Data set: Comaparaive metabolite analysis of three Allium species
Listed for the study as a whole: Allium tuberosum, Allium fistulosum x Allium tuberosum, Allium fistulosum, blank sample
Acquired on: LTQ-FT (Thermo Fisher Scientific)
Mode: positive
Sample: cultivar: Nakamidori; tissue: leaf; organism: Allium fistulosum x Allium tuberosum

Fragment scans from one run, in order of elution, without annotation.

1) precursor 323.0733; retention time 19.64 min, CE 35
strong (>30%): 151.995 194.029
medium (5-30%): 306.112
weak (<5%): 105.003 176.805 249.092 304.954

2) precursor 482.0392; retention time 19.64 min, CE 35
strong (>30%): 441.005
medium (5-30%): 378.909 422.956 440.285 445.921 463.864
weak (<5%): 417.885 436.127 458.457 463.163

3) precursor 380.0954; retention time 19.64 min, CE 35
strong (>30%): 250.981 311.899
medium (5-30%): 305.126
weak (<5%): 177.028 188.066 234.038

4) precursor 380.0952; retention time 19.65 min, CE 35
strong (>30%): 251.012 312.019
medium (5-30%): 305.045
weak (<5%): 177.135 188.067 234.091 362.129

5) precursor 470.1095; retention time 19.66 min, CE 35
strong (>30%): 348.094 380.030
medium (5-30%): 219.113 251.189 340.906
weak (<5%): 179.143 202.048 217.076 395.056

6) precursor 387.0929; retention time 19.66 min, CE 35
strong (>30%): 225.119 350.942 354.035 356.013 368.804 371.994
medium (5-30%): 155.095 177.006 195.252 207.160 330.343 338.934 339.957 352.913 355.186 369.456 371.371
weak (<5%): 232.898 237.224 305.334 307.021 337.079 341.210 342.233 342.881 345.074 368.188 373.115

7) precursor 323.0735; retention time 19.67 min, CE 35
strong (>30%): 151.977 194.002
medium (5-30%): 105.003 306.020
weak (<5%): 176.974 249.138 259.980 305.019

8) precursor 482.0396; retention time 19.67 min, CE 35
strong (>30%): 441.074 463.990
medium (5-30%): 378.952 417.815 422.895 435.860 440.434 445.716 463.312
weak (<5%): 286.152 319.290 320.004 405.111 420.000 453.890 458.322 458.961

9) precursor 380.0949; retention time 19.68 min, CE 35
strong (>30%): 251.056
medium (5-30%): 305.029 312.019
weak (<5%): 177.159 188.092 233.942 362.082

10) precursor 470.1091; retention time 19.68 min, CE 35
strong (>30%): 219.096 348.140 380.065
medium (5-30%): 251.045 340.929
weak (<5%): 179.091 202.164 217.147 330.222

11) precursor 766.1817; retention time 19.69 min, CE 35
strong (>30%): 321.274 429.046 441.338 450.192 455.065 476.148 486.984 552.674 555.096 565.883 603.308 608.242 615.382 635.435 646.310 649.554 652.256 659.495 668.377 692.156 710.446 711.503 744.669 747.143 748.001
medium (5-30%): 449.111 519.053 606.575

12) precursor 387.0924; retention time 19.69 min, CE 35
strong (>30%): 351.078 353.888 356.011 368.919 371.990
medium (5-30%): 177.030 179.160 195.225 207.135 225.222 266.971 331.069 339.063 340.116 352.741 354.960 359.250 370.696 371.380
weak (<5%): 247.301 280.156 314.991 317.036 338.182 351.807 360.059 377.003 383.076
